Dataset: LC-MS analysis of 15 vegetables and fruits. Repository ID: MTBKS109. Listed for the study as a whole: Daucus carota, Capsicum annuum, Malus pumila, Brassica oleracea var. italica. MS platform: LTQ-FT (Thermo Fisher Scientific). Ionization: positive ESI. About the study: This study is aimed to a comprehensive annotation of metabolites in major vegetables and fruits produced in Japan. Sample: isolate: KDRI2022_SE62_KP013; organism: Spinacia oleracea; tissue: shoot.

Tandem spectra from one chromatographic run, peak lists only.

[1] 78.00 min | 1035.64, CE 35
m_z = [500.33, 501.35, 518.30, 519.32, 532.32, 533.40, 621.29, 622.35]
abundance = [345, 184, 999, 473, 74, 32, 75, 45]

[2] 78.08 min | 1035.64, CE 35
m_z = [500.32, 518.35, 532.29, 621.24, 976.34]
abundance = [343, 999, 79, 80, 22]

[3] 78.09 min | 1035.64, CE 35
m_z = [500.30, 501.33, 518.32, 519.35, 532.42, 533.44, 621.22, 622.19]
abundance = [378, 198, 999, 553, 68, 44, 101, 70]

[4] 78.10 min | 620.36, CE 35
m_z = [339.24, 357.38, 369.25, 387.28, 405.23, 423.20, 440.20, 531.13, 561.33, 584.97, 602.36]
abundance = [22, 44, 62, 53, 44, 999, 24, 20, 23, 33, 33]

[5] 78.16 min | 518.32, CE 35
m_z = [184.03, 500.34]
abundance = [335, 999]

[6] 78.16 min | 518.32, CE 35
m_z = [183.97, 185.02, 500.32, 501.39]
abundance = [295, 59, 179, 999]

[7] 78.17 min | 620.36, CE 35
m_z = [259.19, 351.37, 357.22, 369.23, 387.33, 405.40, 423.19]
abundance = [20, 23, 41, 45, 61, 34, 999]

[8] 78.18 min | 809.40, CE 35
m_z = [237.29, 257.18, 415.20, 445.75, 455.28, 485.50, 497.43, 498.28, 509.51, 566.17, 591.21, 603.36, 604.34, 611.55, 623.58, 664.06, 715.35, 749.80, 766.17, 770.98, 775.36, 791.51]
abundance = [149, 103, 92, 134, 125, 190, 163, 87, 87, 122, 139, 120, 108, 92, 107, 115, 264, 273, 183, 72, 144, 999]

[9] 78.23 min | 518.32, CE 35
m_z = [184.01, 500.32]
abundance = [323, 999]

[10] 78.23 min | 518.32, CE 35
m_z = [183.96, 185.04, 500.51, 501.33]
abundance = [330, 63, 185, 999]

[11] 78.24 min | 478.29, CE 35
m_z = [337.24, 460.32]
abundance = [999, 46]

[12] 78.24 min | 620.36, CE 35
m_z = [313.30, 357.27, 369.34, 387.36, 405.32, 423.11, 561.42, 584.85, 602.31]
abundance = [21, 37, 61, 44, 43, 999, 23, 33, 47]

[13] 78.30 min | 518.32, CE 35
m_z = [183.99, 500.32]
abundance = [381, 999]

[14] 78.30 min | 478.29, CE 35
m_z = [337.25, 460.20]
abundance = [999, 48]

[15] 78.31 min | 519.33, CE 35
m_z = [183.96, 185.05, 421.35, 500.48, 501.32]
abundance = [337, 79, 22, 193, 999]

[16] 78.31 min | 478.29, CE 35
m_z = [337.42, 338.37, 461.26]
abundance = [280, 999, 44]

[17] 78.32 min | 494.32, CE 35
m_z = [184.01, 476.39]
abundance = [999, 605]

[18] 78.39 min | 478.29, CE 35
m_z = [337.21, 460.24]
abundance = [999, 46]

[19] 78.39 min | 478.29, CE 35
m_z = [337.24, 338.23, 461.15]
abundance = [254, 999, 46]

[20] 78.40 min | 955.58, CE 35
m_z = [337.27, 460.16, 478.17, 895.55, 936.92]
abundance = [643, 33, 999, 30, 31]

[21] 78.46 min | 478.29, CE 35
m_z = [337.41, 338.29, 461.16]
abundance = [284, 999, 41]

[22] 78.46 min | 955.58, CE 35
m_z = [337.30, 478.08, 937.58]
abundance = [526, 999, 21]

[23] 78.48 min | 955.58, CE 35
m_z = [337.21, 338.36, 467.30, 478.09, 479.23, 586.56, 838.40, 923.85]
abundance = [489, 228, 45, 999, 228, 35, 21, 27]

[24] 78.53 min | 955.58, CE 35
m_z = [337.23, 460.24, 478.08]
abundance = [595, 29, 999]

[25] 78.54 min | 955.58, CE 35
m_z = [337.37, 338.24, 455.43, 460.09, 478.08, 479.08, 679.24, 794.22, 854.98, 922.65, 938.52]
abundance = [437, 381, 27, 24, 999, 722, 44, 28, 24, 21, 99]

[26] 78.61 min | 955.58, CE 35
m_z = [337.18, 338.32, 460.30, 461.18, 478.03, 479.16, 714.43, 895.25, 935.96, 938.71]
abundance = [500, 284, 31, 25, 999, 514, 28, 26, 55, 42]

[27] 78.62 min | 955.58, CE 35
m_z = [337.20, 338.22, 339.10, 387.18, 461.42, 478.36, 479.24, 480.23, 503.14, 563.24, 625.31, 687.24, 707.14, 767.40, 855.36, 896.05, 920.93, 927.91]
abundance = [243, 150, 212, 53, 24, 999, 837, 914, 29, 89, 78, 64, 55, 49, 79, 23, 47, 67]

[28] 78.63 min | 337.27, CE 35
m_z = [106.94, 108.90, 120.90, 121.95, 122.98, 132.86, 134.05, 135.00, 146.95, 148.07, 150.09, 161.06, 162.04, 163.20, 164.12, 175.12, 176.08, 190.12, 246.19, 263.21, 264.24, 320.31]
abundance = [239, 346, 338, 233, 231, 390, 265, 279, 459, 316, 248, 345, 248, 349, 275, 233, 343, 236, 543, 343, 999, 291]

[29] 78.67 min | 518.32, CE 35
m_z = [183.94, 500.35]
abundance = [381, 999]

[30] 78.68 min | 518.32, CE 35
m_z = [183.98, 185.04, 501.27]
abundance = [300, 89, 999]

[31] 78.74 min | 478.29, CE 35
m_z = [337.24, 460.27]
abundance = [999, 41]

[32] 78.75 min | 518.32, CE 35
m_z = [183.98, 500.33]
abundance = [371, 999]

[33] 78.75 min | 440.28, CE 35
m_z = [187.08, 191.06, 198.27, 202.70, 215.90, 238.01, 286.96, 299.30, 311.24, 336.46, 349.12, 379.15, 384.52, 393.19, 394.44, 396.48, 398.84, 408.05, 412.43, 422.20, 423.49, 440.16]
abundance = [47, 28, 28, 71, 41, 62, 34, 674, 38, 24, 35, 38, 60, 31, 97, 66, 72, 44, 47, 999, 31, 44]

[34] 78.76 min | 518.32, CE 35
m_z = [183.96, 185.09, 501.35]
abundance = [279, 89, 999]

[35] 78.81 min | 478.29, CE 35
m_z = [337.22, 460.13]
abundance = [999, 40]

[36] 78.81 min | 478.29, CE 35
m_z = [337.24, 338.26, 460.20, 461.12]
abundance = [654, 999, 31, 50]

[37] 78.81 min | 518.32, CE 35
m_z = [184.05, 500.34]
abundance = [395, 999]

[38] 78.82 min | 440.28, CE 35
m_z = [299.28, 379.01, 394.47, 422.17]
abundance = [795, 54, 26, 999]

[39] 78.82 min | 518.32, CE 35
m_z = [184.00, 185.07, 500.68, 501.39]
abundance = [338, 70, 77, 999]

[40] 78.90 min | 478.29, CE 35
m_z = [337.26, 460.15]
abundance = [999, 41]

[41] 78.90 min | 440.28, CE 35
m_z = [299.32, 379.27, 422.19]
abundance = [666, 41, 999]

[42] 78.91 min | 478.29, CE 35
m_z = [337.25, 338.25, 461.10]
abundance = [173, 999, 60]

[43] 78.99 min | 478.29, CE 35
m_z = [337.21, 338.25, 461.34]
abundance = [137, 999, 81]

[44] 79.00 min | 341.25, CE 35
m_z = [307.24, 325.20]
abundance = [29, 999]

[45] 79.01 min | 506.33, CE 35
m_z = [184.03, 234.93, 267.41, 308.40, 327.07, 330.07, 347.20, 393.76, 396.92, 407.58, 417.22, 421.91, 422.74, 450.43, 465.14, 470.28, 471.16, 474.40, 478.21, 488.33, 489.53, 506.46]
abundance = [270, 66, 35, 150, 120, 94, 143, 135, 100, 49, 92, 60, 43, 79, 61, 52, 70, 138, 80, 999, 89, 78]

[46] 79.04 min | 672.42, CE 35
m_z = [313.08, 313.71, 331.25, 347.08, 375.03, 403.34, 468.38, 475.50, 492.72, 498.16, 531.37, 538.40, 542.18, 569.65, 583.62, 627.75, 628.80, 637.14, 638.97, 640.39, 654.13, 654.99]
abundance = [529, 143, 126, 112, 157, 165, 205, 388, 100, 504, 131, 96, 104, 270, 241, 151, 235, 175, 320, 398, 999, 702]

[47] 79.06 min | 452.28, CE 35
m_z = [280.35, 311.28, 324.91, 332.38, 333.41, 352.44, 391.13, 434.14]
abundance = [21, 681, 22, 138, 23, 22, 82, 999]

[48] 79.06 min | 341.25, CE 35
m_z = [247.21, 307.27, 325.20]
abundance = [21, 47, 999]

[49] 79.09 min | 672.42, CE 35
m_z = [264.56, 313.35, 331.13, 364.12, 475.20, 492.83, 541.45, 545.39, 564.23, 606.41, 622.37, 626.19, 628.74, 635.30, 636.57, 637.33, 639.55, 641.42, 643.41, 654.15, 655.00, 661.07]
abundance = [130, 97, 300, 77, 300, 232, 88, 103, 206, 104, 77, 108, 356, 155, 150, 110, 92, 97, 99, 999, 405, 70]

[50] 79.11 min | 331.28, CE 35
m_z = [313.22]
abundance = [999]

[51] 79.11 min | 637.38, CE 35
m_z = [257.17, 313.23, 331.01, 341.25, 355.23, 385.25, 397.00, 421.26, 439.21, 457.21, 475.20, 605.26, 618.94]
abundance = [22, 999, 39, 25, 28, 37, 24, 29, 116, 541, 146, 35, 53]

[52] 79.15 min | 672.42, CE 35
m_z = [313.18, 331.17, 410.05, 475.07, 491.66, 492.60, 498.66, 541.30, 569.67, 572.61, 598.91, 612.17, 618.67, 626.15, 628.32, 636.26, 637.19, 639.61, 640.32, 653.46, 654.25, 654.92]
abundance = [305, 783, 175, 455, 149, 567, 183, 109, 112, 211, 285, 142, 147, 200, 164, 367, 752, 136, 700, 249, 999, 623]

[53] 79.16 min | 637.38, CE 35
m_z = [200.91, 239.05, 313.22, 385.30, 409.33, 421.18, 439.15, 457.24, 475.28, 619.39]
abundance = [34, 20, 999, 23, 29, 25, 100, 599, 125, 60]

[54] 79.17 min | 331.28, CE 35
m_z = [313.23]
abundance = [999]

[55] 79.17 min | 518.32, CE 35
m_z = [184.02, 486.11, 500.44]
abundance = [460, 21, 999]

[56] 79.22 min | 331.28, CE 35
m_z = [313.23]
abundance = [999]

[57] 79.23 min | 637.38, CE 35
m_z = [201.02, 313.24, 331.15, 385.20, 409.35, 421.31, 439.15, 457.33, 475.21, 619.31]
abundance = [22, 999, 22, 40, 37, 26, 168, 629, 119, 54]

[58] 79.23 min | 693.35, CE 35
m_z = [260.94, 321.04, 455.15, 479.26, 489.60, 511.22, 531.22, 537.27, 611.74, 617.10, 620.99, 632.43, 633.42, 643.48, 658.37, 660.75, 662.79, 664.35, 674.47, 675.31, 676.22, 684.02]
abundance = [163, 125, 178, 317, 166, 497, 703, 144, 160, 189, 154, 166, 169, 284, 206, 313, 371, 183, 667, 999, 212, 480]

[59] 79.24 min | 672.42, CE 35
m_z = [272.90, 314.46, 346.05, 407.14, 458.20, 475.31, 504.31, 506.28, 510.50, 511.30, 520.35, 536.13, 542.35, 575.16, 597.31, 613.12, 613.99, 623.38, 629.36, 641.19, 655.13, 656.35]
abundance = [42, 50, 43, 55, 37, 40, 71, 60, 111, 40, 56, 72, 53, 44, 43, 159, 36, 61, 44, 999, 750, 48]

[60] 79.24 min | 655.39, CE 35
m_z = [235.18, 347.34, 463.58, 481.05, 518.95, 545.15, 556.78, 567.32, 568.15, 592.36, 611.81, 614.27, 619.12, 620.36, 621.15, 623.93, 627.29, 637.65, 638.48, 639.46, 640.49, 647.32]
abundance = [78, 166, 100, 127, 106, 94, 99, 86, 92, 88, 124, 110, 148, 138, 135, 189, 78, 474, 999, 307, 269, 134]
